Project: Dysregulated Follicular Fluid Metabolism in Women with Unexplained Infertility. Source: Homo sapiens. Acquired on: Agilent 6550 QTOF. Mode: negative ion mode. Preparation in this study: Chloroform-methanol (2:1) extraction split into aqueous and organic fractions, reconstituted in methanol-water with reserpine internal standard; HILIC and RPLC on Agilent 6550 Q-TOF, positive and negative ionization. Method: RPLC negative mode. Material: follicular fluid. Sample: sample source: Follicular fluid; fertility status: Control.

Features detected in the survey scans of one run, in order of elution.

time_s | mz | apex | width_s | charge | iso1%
383 | 619.2774 | 1.2e3 | 29 | - | -
383 | 757.2912 | 1.2e3 | 27 | - | -
383 | 535.0066 | 1.1e3 | 47 | - | -
383 | 500.9879 | 9.6e2 | 16 | - | -
383 | 482.1589 | 9.3e2 | 48 | - | -
383 | 547.0154 | 7.2e2 | 37 | - | -
383 | 622.2913 | 7.1e2 | 12 | - | -
383 | 208.9783 | 7.1e2 | 10 | - | -
385 | 562.2824 | 2.8e3 | 26 | - | -
385 | 375.2093 | 1.6e3 | 30 | - | -
385 | 157.8575 | 1.4e3 | 114 | - | -
385 | 332.9798 | 1.4e3 | 29 | - | -
385 | 384.9889 | 1.3e3 | 17 | - | -
385 | 466.9978 | 1.3e3 | 33 | - | -
385 | 735.3101 | 1.1e3 | 30 | - | -
385 | 529.0125 | 8.8e2 | 18 | - | -
385 | 512.9997 | 8.5e2 | 23 | - | -
385 | 461.0734 | 7.8e2 | 29 | - | -
385 | 492.0427 | 7.3e2 | 31 | - | -
385 | 140.9912 | 7.1e2 | 39 | - | -
385 | 405.1465 | 6.8e2 | 12 | - | -
385 | 261.0099 | 6.7e2 | 12 | - | -
385 | 213.0182 | 5.5e2 | 25 | - | -
386 | 414.1929 | 3.6e3 | 77 | - | -
386 | 304.9794 | 2.2e3 | 42 | - | -
386 | 266.9779 | 2.1e3 | 13 | - | -
386 | 479.0475 | 1.5e3 | 26 | - | -
386 | 370.9852 | 1.5e3 | 36 | - | -
386 | 396.9831 | 1.4e3 | 19 | - | -
386 | 398.9909 | 1.4e3 | 32 | - | -
386 | 366.1853 | 1.3e3 | 19 | - | -
386 | 434.2254 | 1.2e3 | 20 | 1 | 39
386 | 189.8646 | 1.0e3 | 16 | - | -
386 | 429.2545 | 9.4e2 | 24 | - | -
386 | 294.9733 | 9.2e2 | 32 | - | -
386 | 182.9835 | 7.5e2 | 21 | - | -
386 | 269.1265 | 7.4e2 | 24 | - | -
386 | 212.9931 | 7.1e2 | 28 | - | -
386 | 132.8651 | 7.0e2 | 25 | - | -
386 | 134.8634 | 7.0e2 | 40 | - | -
386 | 511.2509 | 6.4e2 | 15 | - | -
386 | 507.2839 | 5.8e2 | 12 | - | -
388 | 364.9853 | 1.7e3 | 21 | - | -
388 | 306.9882 | 1.2e3 | 13 | - | -
388 | 493.2392 | 1.2e3 | 25 | - | -
388 | 642.2709 | 7.2e2 | 15 | - | -
388 | 200.9933 | 6.6e2 | 31 | - | -
388 | 505.0369 | 6.6e2 | 15 | - | -
390 | 340.9840 | 1.6e3 | 35 | - | -
390 | 350.9874 | 1.5e3 | 48 | - | -
390 | 495.0114 | 1.4e3 | 27 | - | -
390 | 466.2415 | 1.3e3 | 33 | - | -
390 | 210.9939 | 1.0e3 | 27 | - | -
390 | 202.9892 | 8.7e2 | 31 | - | -
390 | 503.0015 | 8.3e2 | 27 | - | -
390 | 548.9971 | 7.0e2 | 17 | - | -
390 | 383.1766 | 5.8e2 | 8 | - | -
390 | 600.9850 | 5.4e2 | 21 | - | -
392 | 412.1789 | 1.6e3 | 37 | - | -
392 | 228.9858 | 1.5e3 | 29 | - | -
392 | 759.3062 | 1.3e3 | 30 | - | -
392 | 230.9815 | 1.3e3 | 29 | - | -
392 | 407.1351 | 1.2e3 | 49 | - | -
392 | 410.9907 | 1.1e3 | 12 | - | -
392 | 326.9786 | 1.1e3 | 17 | - | -
392 | 501.0047 | 1.0e3 | 12 | - | -
392 | 159.8509 | 8.4e2 | 12 | - | -
392 | 500.2686 | 7.5e2 | 21 | - | -
392 | 190.9901 | 7.3e2 | 32 | - | -
392 | 484.0733 | 5.7e2 | 12 | - | -
393 | 164.9212 | 1.8e3 | 67 | - | -
393 | 362.9816 | 1.7e3 | 47 | - | -
393 | 171.1335 | 1.7e3 | 24 | - | -
393 | 380.9802 | 1.4e3 | 21 | - | -
393 | 386.9885 | 1.4e3 | 20 | - | -
393 | 514.9994 | 1.2e3 | 25 | - | -
393 | 282.9785 | 1.2e3 | 18 | - | -
393 | 471.1488 | 1.1e3 | 43 | - | -
393 | 395.2010 | 8.9e2 | 28 | - | -
393 | 386.1766 | 8.0e2 | 18 | - | -
393 | 343.1867 | 8.0e2 | 38 | - | -
393 | 515.2641 | 7.5e2 | 18 | - | -
393 | 697.1439 | 6.9e2 | 18 | - | -
393 | 981.4537 | 6.8e2 | 21 | - | -
393 | 128.9937 | 6.7e2 | 27 | - | -
394 | 374.9853 | 2.1e3 | 24 | - | -
394 | 416.9935 | 1.6e3 | 15 | - | -
394 | 265.8409 | 1.5e3 | 21 | - | -
394 | 361.2306 | 1.4e3 | 36 | - | -
394 | 239.1592 | 1.3e3 | 15 | - | -
394 | 737.3242 | 1.3e3 | 37 | 1 | 48
394 | 296.9859 | 1.2e3 | 32 | - | -
394 | 162.9915 | 9.8e2 | 11 | - | -
394 | 980.4503 | 6.1e2 | 15 | - | -
397 | 263.8452 | 2.3e3 | 129 | - | -
397 | 661.1660 | 2.2e3 | 34 | 1 | 38
397 | 499.2587 | 2.0e3 | 35 | - | -
397 | 350.9908 | 1.7e3 | 13 | - | -
397 | 448.9877 | 1.2e3 | 17 | - | -
397 | 489.0007 | 1.2e3 | 41 | - | -
397 | 508.9987 | 1.0e3 | 15 | - | -
397 | 485.2148 | 6.4e2 | 15 | - | -
397 | 486.0757 | 6.1e2 | 24 | - | -
398 | 447.1568 | 1.8e3 | 48 | 1 | 36
398 | 477.0431 | 1.2e3 | 24 | - | -
398 | 429.2572 | 7.1e2 | 8 | - | -
398 | 140.9140 | 6.6e2 | 25 | - | -
398 | 594.9800 | 5.2e2 | 10 | - | -
398 | 168.9458 | 5.0e2 | 18 | - | -
401 | 220.8475 | 1.8e3 | 92 | - | -
401 | 979.4387 | 1.1e3 | 39 | - | -
403 | 406.9872 | 1.5e3 | 47 | - | -
403 | 539.0036 | 1.1e3 | 33 | - | -
403 | 445.1793 | 8.7e2 | 16 | - | -
403 | 183.8755 | 8.6e2 | 32 | - | -
403 | 343.2412 | 8.0e2 | 23 | - | -
403 | 557.0014 | 7.8e2 | 22 | - | -
403 | 506.2552 | 7.6e2 | 19 | - | -
403 | 357.9874 | 7.1e2 | 16 | - | -
403 | 501.2730 | 5.7e2 | 26 | - | -
403 | 987.4655 | 5.7e2 | 11 | - | -
405 | 459.1923 | 2.1e3 | 35 | - | -
405 | 380.9857 | 1.9e3 | 10 | - | -
405 | 485.0744 | 1.7e3 | 53 | - | -
405 | 265.8438 | 1.6e3 | 100 | - | -
405 | 469.0040 | 1.6e3 | 20 | - | -
405 | 220.9796 | 1.3e3 | 66 | - | -
405 | 233.1488 | 1.2e3 | 40 | - | -
405 | 438.9866 | 1.2e3 | 23 | - | -
405 | 296.9905 | 1.0e3 | 9 | - | -
405 | 272.9823 | 9.5e2 | 15 | - | -
405 | 222.9911 | 8.5e2 | 34 | - | -
405 | 527.0049 | 8.3e2 | 20 | - | -
405 | 224.8444 | 7.8e2 | 33 | - | -
405 | 301.8197 | 7.2e2 | 10 | - | -
405 | 355.1588 | 6.0e2 | 13 | - | -
405 | 202.7975 | 5.4e2 | 12 | - | -
406 | 487.0782 | 1.7e3 | 70 | - | -
406 | 432.1717 | 1.7e3 | 11 | - | -
406 | 224.9899 | 1.0e3 | 60 | - | -
406 | 115.9172 | 9.1e2 | 33 | - | -
406 | 181.8336 | 9.0e2 | 152 | - | -
406 | 761.3224 | 8.8e2 | 22 | - | -
406 | 978.4383 | 8.7e2 | 23 | - | -
406 | 463.0891 | 8.6e2 | 8 | - | -
406 | 538.0541 | 6.5e2 | 12 | - | -
406 | 574.0285 | 5.8e2 | 13 | - | -
408 | 487.0055 | 2.0e3 | 21 | - | -
408 | 358.9840 | 1.7e3 | 21 | - | -
408 | 189.8641 | 1.6e3 | 28 | - | -
408 | 481.0632 | 1.5e3 | 58 | - | -
408 | 333.1990 | 1.2e3 | 24 | - | -
408 | 325.1417 | 1.2e3 | 61 | - | -
408 | 197.1494 | 8.1e2 | 26 | - | -
408 | 465.0834 | 7.9e2 | 13 | - | -
408 | 264.8483 | 6.8e2 | 34 | - | -
408 | 527.2328 | 6.6e2 | 19 | - | -
409 | 186.8688 | 2.0e3 | 191 | - | -
409 | 412.1751 | 1.5e3 | 33 | - | -
409 | 244.9794 | 1.4e3 | 45 | - | -
409 | 332.9834 | 1.3e3 | 15 | - | -
409 | 430.1220 | 1.2e3 | 54 | - | -
409 | 507.0002 | 1.1e3 | 19 | - | -
409 | 222.9933 | 1.1e3 | 16 | - | -
409 | 219.0005 | 8.0e2 | 22 | - | -
409 | 739.3365 | 7.9e2 | 26 | - | -
409 | 269.8316 | 7.5e2 | 95 | - | -
409 | 461.9961 | 7.4e2 | 15 | - | -
409 | 299.8227 | 6.5e2 | 33 | - | -
409 | 241.0040 | 5.7e2 | 18 | - | -
410 | 428.1249 | 3.5e3 | 34 | - | -
410 | 344.9864 | 1.5e3 | 23 | - | -
410 | 248.9843 | 1.4e3 | 27 | - | -
410 | 300.9916 | 1.3e3 | 16 | - | -
410 | 312.9833 | 1.3e3 | 28 | - | -
410 | 271.8289 | 8.9e2 | 82 | - | -
410 | 159.8739 | 8.6e2 | 57 | - | -
410 | 473.1528 | 7.9e2 | 29 | - | -
413 | 481.1551 | 3.2e3 | 46 | - | -
413 | 479.1661 | 1.6e3 | 26 | 1 | 47
413 | 383.1470 | 1.4e3 | 28 | - | -
413 | 529.2581 | 1.3e3 | 26 | - | -
413 | 452.1651 | 1.2e3 | 30 | - | -
413 | 337.2313 | 1.2e3 | 13 | - | -
413 | 186.9962 | 1.2e3 | 33 | - | -
413 | 325.1950 | 7.6e2 | 39 | - | -
416 | 422.9918 | 2.1e3 | 76 | - | -
416 | 280.9825 | 1.6e3 | 57 | - | -
416 | 300.9860 | 1.6e3 | 52 | - | -
416 | 524.9948 | 1.2e3 | 57 | - | -
416 | 130.9889 | 1.1e3 | 69 | - | -
416 | 256.9783 | 1.1e3 | 10 | - | -
416 | 561.0020 | 9.8e2 | 32 | - | -
416 | 277.1396 | 8.8e2 | 25 | - | -
416 | 585.0059 | 6.1e2 | 25 | - | -
417 | 311.2143 | 3.9e3 | 51 | - | -
417 | 432.9898 | 2.1e3 | 42 | - | -
417 | 241.1745 | 1.9e3 | 34 | - | -
417 | 366.9865 | 1.9e3 | 47 | - | -
417 | 338.9863 | 1.7e3 | 86 | - | -
